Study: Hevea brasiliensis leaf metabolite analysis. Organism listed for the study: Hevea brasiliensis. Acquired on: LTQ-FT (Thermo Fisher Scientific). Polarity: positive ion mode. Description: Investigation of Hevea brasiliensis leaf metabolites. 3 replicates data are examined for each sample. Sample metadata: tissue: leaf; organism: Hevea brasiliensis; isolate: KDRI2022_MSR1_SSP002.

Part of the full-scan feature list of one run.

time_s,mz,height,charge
2156,359.763,8.3e3,-
2156,1103.703,6.8e3,-
2158,539.609,7.0e3,-
2159,541.281,8.7e3,-
2159,405.459,7.9e3,-
2159,619.204,7.6e3,-
2159,1221.439,6.8e3,-
2160,469.354,2.2e4,-
2160,545.330,1.8e4,-
2160,625.276,1.3e4,-
2160,671.270,6.3e3,-
2160,609.346,6.2e3,-
2162,335.581,2.1e4,-
2162,693.111,1.7e4,1
2162,335.573,1.6e4,-
2162,396.084,1.4e4,-
2162,577.205,1.1e4,-
2164,693.132,1.3e4,-
2164,229.140,1.1e4,-
2164,236.180,8.4e3,-
2164,649.287,6.6e3,-
2166,379.039,2.8e4,-
2166,229.137,6.3e3,-
2168,280.131,3.2e4,-
2168,529.223,2.2e4,-
2168,523.206,2.2e4,-
2168,1030.041,1.8e4,-
2168,456.281,1.8e4,-
2168,280.125,8.6e3,-
2169,894.529,3.1e4,-
2169,461.236,1.7e4,-
2169,229.141,1.0e4,-
2169,619.267,8.9e3,-
2170,442.263,2.1e4,-
2170,619.251,6.0e3,-
2172,885.467,2.3e4,-
2172,663.132,2.1e4,-
2172,641.141,1.5e4,-
2172,641.124,1.2e4,-
2172,442.251,1.1e4,-
2175,509.190,2.1e4,-
2176,395.204,2.8e4,-
2176,311.995,1.4e4,-
2178,811.905,1.2e4,-
2178,541.282,6.3e3,-
2179,739.261,1.3e4,-
2179,821.906,1.0e4,-
2179,627.244,8.4e3,-
2180,779.253,1.0e4,-
2182,813.296,3.5e4,1
2182,311.995,1.5e4,-
2182,813.281,1.5e4,-
2182,774.297,1.2e4,-
2182,813.251,9.7e3,-
2182,808.324,9.7e3,-
2182,808.296,8.0e3,1
2182,405.458,7.1e3,-
2183,810.373,3.3e4,-
2183,379.039,3.1e4,-
2183,469.354,2.4e4,1
2183,611.287,2.2e4,-
2183,304.641,1.7e4,-
2183,553.262,1.3e4,-
2183,304.634,1.2e4,-
2183,610.212,9.3e3,-
2185,249.206,8.8e3,-
2185,305.136,8.6e3,-
2185,405.201,7.0e3,-
2185,1103.702,6.2e3,-
2186,469.338,5.8e3,-
2186,610.299,5.3e3,-
2189,271.188,2.5e4,-
2189,379.039,2.0e4,-
2189,709.250,2.0e4,-
2189,744.287,1.1e4,-
2189,309.004,7.8e3,-
2189,266.233,6.5e3,-
2189,811.877,5.8e3,-
2190,599.249,1.1e4,-
2190,783.284,1.0e4,-
2190,359.766,9.2e3,-
2191,821.908,1.1e4,-
2191,405.459,5.9e3,-
2193,811.921,2.0e4,-
2193,798.335,1.7e4,-
2193,540.947,1.5e4,-
2193,371.149,1.4e4,-
2193,543.314,1.1e4,-
2193,405.196,8.0e3,-
2193,298.189,6.9e3,-
2193,810.941,5.5e3,-
2194,763.297,2.8e4,1
2194,803.290,2.8e4,1
2194,807.347,1.3e4,-
2194,470.357,7.5e3,-
2195,935.335,1.0e4,-
2195,745.287,7.9e3,-
2195,643.239,7.5e3,-
2197,811.403,2.3e4,-
2197,799.338,1.1e4,-
2197,803.246,7.9e3,-
2197,975.327,7.0e3,-
2197,763.259,6.4e3,-
2198,895.376,1.6e4,-
2198,309.995,1.1e4,-
2198,970.372,6.8e3,-
2198,798.320,6.4e3,-
2201,249.206,8.5e3,-
2201,1125.603,7.1e3,-
2201,305.142,5.5e3,-
2202,405.458,7.7e3,-
2204,485.200,2.3e4,-
2204,480.244,2.2e4,-
2204,311.995,1.6e4,-
2204,1085.609,1.0e4,-
2205,1029.374,1.2e4,-
2205,341.137,8.6e3,-
2205,359.742,7.9e3,-
2205,879.306,6.7e3,-
2205,208.039,5.3e3,-
2206,539.625,9.5e3,-
2206,405.208,9.1e3,-
2206,597.233,8.5e3,-
2206,305.142,8.3e3,-
2208,632.271,2.2e4,-
2208,579.223,1.7e4,-
2208,653.221,1.3e4,-
2208,637.199,6.8e3,-
2208,627.244,5.5e3,-
2209,1125.652,1.0e4,-
2210,304.641,1.2e4,-
2210,1196.455,1.0e4,-
2210,417.155,5.8e3,-
2210,609.192,5.7e3,2
2212,271.188,2.3e4,-
2212,553.192,1.8e4,-
2212,491.336,1.2e4,-
2212,1201.411,1.2e4,-
2212,570.219,1.0e4,-
2212,575.174,9.8e3,-
2212,405.459,7.5e3,-
2212,405.447,6.6e3,-
2213,379.039,2.6e4,-
2213,869.324,1.4e4,-
2213,311.995,1.3e4,-
2213,378.040,1.2e4,-
2213,849.296,1.2e4,-
2213,379.029,7.5e3,-
2213,844.458,7.0e3,-
2213,541.281,6.5e3,-
2215,677.149,3.3e4,1
2215,1044.844,2.9e4,2
2215,655.138,2.3e4,1
2215,655.155,1.8e4,-
2215,677.138,8.6e3,-
2215,371.149,6.1e3,-
2216,1045.095,2.9e4,-
2216,1045.596,1.4e4,-
2217,567.223,2.7e4,1
2219,607.191,3.0e4,1
2219,863.312,1.0e4,-
2219,602.236,9.9e3,1
2219,549.192,9.2e3,-
2219,609.231,7.9e3,1
2219,369.134,6.6e3,-
2220,503.247,2.0e4,-
2220,839.313,9.1e3,-
2223,823.318,7.6e3,-
2223,863.293,6.1e3,-
2225,359.763,9.4e3,-
2225,625.146,7.6e3,-
2225,810.335,7.0e3,-
2226,625.156,2.5e4,1
2226,815.290,1.3e4,-
2227,793.308,2.1e4,1
2227,775.297,8.7e3,-
2229,236.184,2.1e4,-
2229,828.345,2.0e4,-
2229,833.285,1.2e4,1
2229,833.255,9.3e3,-
2229,794.298,6.0e3,-
2231,819.215,6.7e3,-
2231,1065.400,5.3e3,-
2233,379.039,2.5e4,1
2233,611.288,1.7e4,-
2233,453.270,1.2e4,-
2233,378.040,1.0e4,-
2233,304.634,9.4e3,-
2233,405.208,7.7e3,-
2233,849.295,7.7e3,-
2233,405.196,6.6e3,-
2233,382.029,6.4e3,-
2234,470.357,9.1e3,-
2234,1035.385,7.4e3,-
2234,715.275,5.4e3,-
2236,843.439,6.3e3,-
2238,633.264,5.4e3,-
2240,379.039,2.0e4,-
2240,305.143,7.0e3,-
2240,405.459,6.4e3,-
2241,602.260,2.9e4,1
2241,549.212,2.6e4,1
2241,793.308,1.5e4,-
2241,828.345,1.5e4,-
2241,607.191,1.5e4,1
2241,607.206,1.0e4,-
2241,309.004,7.6e3,-
2241,298.189,6.0e3,-
2243,833.300,3.2e4,-
2243,567.223,1.6e4,1
2243,229.141,7.7e3,-
2244,469.354,1.8e4,-
2244,990.435,1.3e4,-
2244,833.284,8.5e3,-
2244,828.329,5.9e3,-
2245,995.356,1.6e4,-
2245,995.391,1.1e4,-
2245,608.268,8.0e3,-
2245,835.307,7.1e3,-
2245,793.293,5.7e3,-
2247,304.641,1.3e4,-
2247,617.261,1.3e4,-
2247,975.327,1.2e4,-
2247,785.279,1.0e4,-
2247,970.372,9.8e3,-
2247,382.029,7.0e3,-
2247,812.417,5.4e3,-
2250,633.280,1.6e4,-
2251,965.345,1.3e4,1
2251,769.362,9.8e3,-
2251,577.205,9.0e3,-
2252,1005.337,3.0e4,1
2252,1000.383,2.7e4,1
2252,650.319,2.1e4,-
2252,316.646,1.8e4,-
2252,316.639,1.8e4,-
2252,655.246,1.2e4,-
2252,655.264,9.7e3,1
2252,935.334,7.8e3,-
2252,1000.318,7.1e3,-
2255,249.205,6.7e3,-
2257,539.619,8.4e3,-
2257,535.196,8.4e3,-
2257,309.004,6.0e3,-
2258,405.205,6.5e3,-
2260,311.995,1.9e4,-
2260,540.947,1.6e4,3
2260,249.206,7.3e3,-
2261,309.004,6.7e3,-
2261,405.458,5.9e3,-
2262,812.422,5.5e3,-
2264,803.290,8.9e3,-
2264,613.229,7.4e3,-
2264,387.144,6.9e3,-
2265,745.286,1.4e4,-
2265,304.634,1.0e4,-
2265,844.459,8.3e3,-
2265,801.275,8.3e3,-
2265,405.208,7.8e3,-
2267,379.039,2.3e4,-
2267,1047.351,1.5e4,1
2267,1119.406,1.1e4,1
2267,610.212,9.0e3,-
2267,971.373,6.6e3,-
2267,382.029,6.0e3,-
2268,605.200,1.8e4,-
2268,583.218,1.7e4,-
2268,1029.375,1.4e4,-
2268,821.407,1.3e4,-
2268,304.641,1.2e4,-
2269,780.324,9.2e3,-
2271,379.039,2.5e4,-
2271,893.303,7.5e3,1
2271,359.763,6.1e3,-
2271,893.269,5.5e3,1
2272,893.322,2.8e4,1
2272,249.206,7.9e3,-
2274,309.004,6.8e3,-
2275,304.641,1.2e4,-
2277,379.039,2.4e4,-
2277,743.271,5.9e3,-
2277,1031.392,5.4e3,-
2278,667.226,1.4e4,1
2278,667.206,9.1e3,1
2278,249.206,9.0e3,-
2278,405.208,8.5e3,2
2278,888.367,8.4e3,1
2278,405.459,8.1e3,-
2278,822.410,6.9e3,-
2278,419.168,6.8e3,-
2278,405.447,6.6e3,-
2278,801.275,5.7e3,-
2279,417.155,1.1e4,-
2279,470.357,8.9e3,-
2279,761.281,7.8e3,-
2279,1089.396,7.5e3,1
2279,662.270,6.8e3,-
2279,1183.400,6.3e3,-
2279,662.252,5.9e3,-
2281,419.170,2.6e4,-
2281,863.311,1.6e4,-
2281,1178.448,9.8e3,-
2281,643.239,8.6e3,1
2282,311.001,5.9e3,-
2284,401.160,1.2e4,-
2285,1001.382,6.9e3,1
2286,307.994,1.6e4,-
2286,1041.372,1.0e4,-
2286,538.178,8.0e3,-
2286,1179.448,6.6e3,-
2289,271.188,1.7e4,-
2292,833.284,2.7e4,1
2292,637.217,7.2e3,-
2292,539.566,7.0e3,-
2292,539.623,5.9e3,-
2293,637.226,3.3e4,1
2293,828.345,1.9e4,1
2293,833.254,1.8e4,1
2293,417.154,1.4e4,-
2293,632.271,1.1e4,-
2293,567.222,7.6e3,-
2293,583.218,6.7e3,-
2295,377.042,3.4e4,1
2295,469.354,2.8e4,1
2295,540.947,1.6e4,3
2295,597.234,9.9e3,-
2295,553.261,7.1e3,3
2295,1103.705,6.6e3,-
2295,1120.731,6.5e3,-
2296,311.995,1.9e4,-
2296,376.043,1.5e4,-
2296,378.040,1.3e4,-
2296,309.991,1.0e4,-
2296,1123.725,9.0e3,1
2296,1054.430,8.0e3,-
2296,1285.469,7.2e3,-
2296,610.299,6.5e3,-
2298,1059.385,2.4e4,1
2298,304.634,9.5e3,-
2298,831.286,8.2e3,-
2298,538.178,8.0e3,-
2298,880.500,6.0e3,-
2300,565.207,7.7e3,-
2302,863.311,1.2e4,-
2303,379.038,2.3e4,1
2303,387.144,2.2e4,-
2303,667.236,2.0e4,-
2303,600.245,1.3e4,-
2303,662.281,1.2e4,-
2303,605.176,9.0e3,-
2303,405.196,8.2e3,-
2303,810.942,6.7e3,-
2303,405.447,5.6e3,-
2305,359.763,7.5e3,-
2305,539.621,6.4e3,-
2308,379.039,2.1e4,-
2308,602.260,2.0e4,1
2308,236.184,1.8e4,-
2308,271.188,1.7e4,1
2310,385.256,2.3e4,-
2310,479.188,1.4e4,-
2310,345.264,1.2e4,-
2310,385.253,6.8e3,-
2310,380.301,6.7e3,-
2310,385.246,6.6e3,-
2313,833.284,1.6e4,1
2313,833.254,1.4e4,1
2313,419.170,6.7e3,-
2315,828.345,2.1e4,1
2315,417.155,7.4e3,-
2315,567.223,6.1e3,-
2315,405.208,6.0e3,-
2316,474.234,2.3e4,-
2316,479.173,1.1e4,-
2316,828.329,7.3e3,-
2316,249.206,6.3e3,-
2317,311.995,1.5e4,-
2317,381.036,9.8e3,-
2319,637.226,1.3e4,1
2322,308.002,3.1e4,-
2325,311.995,1.1e4,-
2326,304.641,1.2e4,-
2327,605.200,1.6e4,-
2327,249.206,7.5e3,-
2329,861.296,1.1e4,-
2329,541.280,7.9e3,-
2330,811.904,8.2e3,-
2330,539.619,6.7e3,-
2331,249.206,6.7e3,-
2333,469.353,3.0e4,-
2333,833.300,1.9e4,-
2333,631.277,1.7e4,1
2333,271.188,1.6e4,-
2333,828.345,1.1e4,-
2333,553.262,9.9e3,-
2333,831.285,8.8e3,-
2333,607.191,8.8e3,-
2333,305.136,8.1e3,-
2336,761.281,7.8e3,-
2336,405.447,7.0e3,-
